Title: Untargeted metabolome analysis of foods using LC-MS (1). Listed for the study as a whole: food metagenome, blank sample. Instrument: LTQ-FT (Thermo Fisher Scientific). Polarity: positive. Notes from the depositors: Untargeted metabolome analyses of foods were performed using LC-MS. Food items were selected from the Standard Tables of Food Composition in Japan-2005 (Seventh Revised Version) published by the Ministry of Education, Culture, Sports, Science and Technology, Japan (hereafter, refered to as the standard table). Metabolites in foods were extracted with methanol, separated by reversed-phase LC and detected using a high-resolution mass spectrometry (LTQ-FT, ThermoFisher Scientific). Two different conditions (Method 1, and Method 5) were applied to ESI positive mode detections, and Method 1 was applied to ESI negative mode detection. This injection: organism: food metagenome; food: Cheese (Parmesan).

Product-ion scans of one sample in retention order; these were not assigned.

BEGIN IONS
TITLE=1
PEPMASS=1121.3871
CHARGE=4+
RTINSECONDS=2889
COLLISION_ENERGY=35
1993.936 100
1348.222 39
1247.883 37
1195.629 28
1998.527 25
1981.136 24
1898.497 17
1266.812 16
1092.197 15
1940.004 14
1511.983 14
1956.606 14
1063.779 13
1418.146 13
1972.841 12
1941.729 12
1983.782 10
1094.603 9
1949.766 9
1987.528 9
1989.524 8
1695.053 8
1073.777 7
1008.491 7
1995.992 7
1950.939 7
1852.822 7
1264.808 7
1011.457 7
937.575 6
1460.816 6
1966.635 6
1946.393 6
1130.333 5
1104.874 5
1383.429 5
END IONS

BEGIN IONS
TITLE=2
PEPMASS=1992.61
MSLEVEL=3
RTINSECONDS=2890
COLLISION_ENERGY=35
1967.860 100
1957.162 57
1977.734 48
1936.021 38
1965.131 31
1947.291 28
1949.305 25
1988.294 18
1954.868 17
1882.349 17
1981.302 16
1969.620 15
1951.043 14
1979.263 12
1978.502 11
1976.533 11
1928.566 10
1987.284 9
1937.874 8
1913.348 8
1990.830 8
1831.240 8
1906.789 7
1972.762 7
1975.168 7
1944.561 7
1953.535 7
1919.037 6
1989.594 6
1963.699 6
1938.754 5
1936.695 5
1926.148 5
1985.459 5
1908.620 5
1926.921 4
END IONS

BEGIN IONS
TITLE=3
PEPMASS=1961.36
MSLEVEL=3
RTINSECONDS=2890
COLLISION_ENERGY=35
1953.434 100
1940.179 91
1933.974 44
1957.193 38
1951.684 37
1931.733 24
1926.661 23
1914.265 21
1917.466 15
1956.183 12
1876.467 12
1886.754 11
1945.566 9
1872.473 9
1867.990 8
1958.562 8
1840.096 8
1943.911 7
1938.121 7
1910.349 6
1916.227 6
1950.179 6
1932.609 6
1955.378 6
1869.657 6
1948.934 6
1915.571 5
1899.672 5
1918.889 5
1065.652 5
1897.751 4
1920.812 4
1908.263 4
1925.235 4
1885.192 4
1941.317 4
END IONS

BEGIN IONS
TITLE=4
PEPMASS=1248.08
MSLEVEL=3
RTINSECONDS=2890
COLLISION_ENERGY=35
1111.886 100
1177.502 89
1179.320 34
1077.082 28
1139.266 27
977.484 22
1115.256 22
1210.191 20
1066.246 20
1210.873 18
1088.693 18
1123.783 18
902.808 18
757.757 18
971.120 18
976.520 16
1215.375 15
1091.347 15
1171.790 15
841.315 15
984.651 14
791.422 12
848.722 11
845.167 11
1189.024 10
1097.588 10
889.756 10
719.555 9
1140.007 9
497.619 9
779.667 8
498.231 7
933.845 7
1032.635 6
507.253 6
978.494 5
END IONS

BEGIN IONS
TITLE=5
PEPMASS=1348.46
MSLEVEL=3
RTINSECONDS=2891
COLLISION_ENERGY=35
1277.696 100
1310.455 13
1143.047 12
1212.586 12
1130.134 9
875.809 8
1299.250 8
1309.834 8
1195.810 6
1232.910 6
1313.948 5
1066.330 5
1211.972 5
878.630 5
1167.949 4
566.455 4
1266.031 3
1282.843 3
1333.687 3
764.416 3
1197.153 3
1206.031 3
1263.887 3
843.846 2
1019.136 2
END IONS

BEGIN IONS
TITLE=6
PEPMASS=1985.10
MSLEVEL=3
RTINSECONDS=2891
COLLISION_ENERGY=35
1912.465 100
1978.276 49
1977.426 47
1945.809 44
1889.199 35
1948.271 31
1964.118 29
1936.467 26
1960.187 21
1978.926 21
1974.358 14
1934.216 12
1915.015 12
1958.621 11
1966.942 11
1928.390 9
1951.458 9
1970.978 9
1881.961 8
1954.610 8
1917.456 7
1870.490 7
1916.523 6
1981.546 6
1922.036 6
1878.724 6
1923.368 5
1907.188 5
1911.213 5
1941.142 5
1919.761 5
1969.442 5
1972.814 5
1897.347 5
1854.106 4
1956.669 4
END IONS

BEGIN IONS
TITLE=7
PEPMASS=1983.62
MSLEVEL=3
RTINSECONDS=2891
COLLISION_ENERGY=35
1970.040 100
1981.030 70
1977.104 58
1869.047 30
1834.183 23
1979.680 23
1949.192 20
1963.343 20
1849.699 18
1943.612 15
1921.306 14
1962.542 13
1978.461 13
1973.630 12
1981.963 11
1884.439 10
1956.974 9
1960.421 9
1938.842 8
1954.655 8
1901.193 8
1934.792 7
1885.952 7
1851.733 6
1980.361 6
1961.446 6
1873.368 6
1922.144 6
1951.787 5
1958.850 5
1967.909 5
1911.968 5
1749.569 5
1972.010 4
1888.022 4
1923.541 4
END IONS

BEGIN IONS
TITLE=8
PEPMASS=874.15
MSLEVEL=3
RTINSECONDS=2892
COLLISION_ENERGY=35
792.066 100
755.445 69
801.598 22
665.168 20
737.476 13
672.648 8
466.751 7
END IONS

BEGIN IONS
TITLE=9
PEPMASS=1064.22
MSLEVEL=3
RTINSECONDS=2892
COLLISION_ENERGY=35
1040.643 100
756.375 17
466.037 9
END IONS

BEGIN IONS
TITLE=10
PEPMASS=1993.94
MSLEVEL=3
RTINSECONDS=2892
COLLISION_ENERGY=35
1956.670 100
1973.545 68
1939.576 62
1928.906 41
1834.282 38
1969.200 37
1966.687 33
1954.586 31
1920.899 26
1974.633 26
1984.598 20
1989.610 20
1914.566 19
1983.318 18
1987.132 18
1992.373 16
1839.561 16
1933.720 15
1931.216 15
1935.864 15
1927.436 15
1963.305 14
1896.711 14
1978.215 13
1988.344 13
1976.786 13
1982.200 12
1957.944 12
1985.799 11
1864.870 11
1979.394 11
1898.151 10
1937.591 8
1912.227 8
1791.677 7
1970.087 7
END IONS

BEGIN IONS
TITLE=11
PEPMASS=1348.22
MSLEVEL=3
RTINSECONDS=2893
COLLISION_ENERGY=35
1001.295 100
1008.138 59
791.899 34
1085.917 31
END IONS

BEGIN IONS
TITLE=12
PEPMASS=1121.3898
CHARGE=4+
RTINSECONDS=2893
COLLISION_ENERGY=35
1978.421 100
1939.456 50
1953.574 43
1950.562 30
1969.213 27
1990.446 23
1985.577 19
1886.229 19
1974.682 17
1905.899 17
1993.886 15
1995.300 12
1918.890 12
1997.075 12
1923.510 12
1957.771 11
1989.178 11
1933.014 11
1984.850 10
1880.831 9
1921.049 9
1914.666 8
1907.177 8
1991.996 7
1961.077 7
1979.616 7
1944.564 6
1983.033 6
1947.944 5
1874.103 5
1971.685 4
1972.541 4
1992.646 4
1892.584 4
1798.173 4
1955.054 3
END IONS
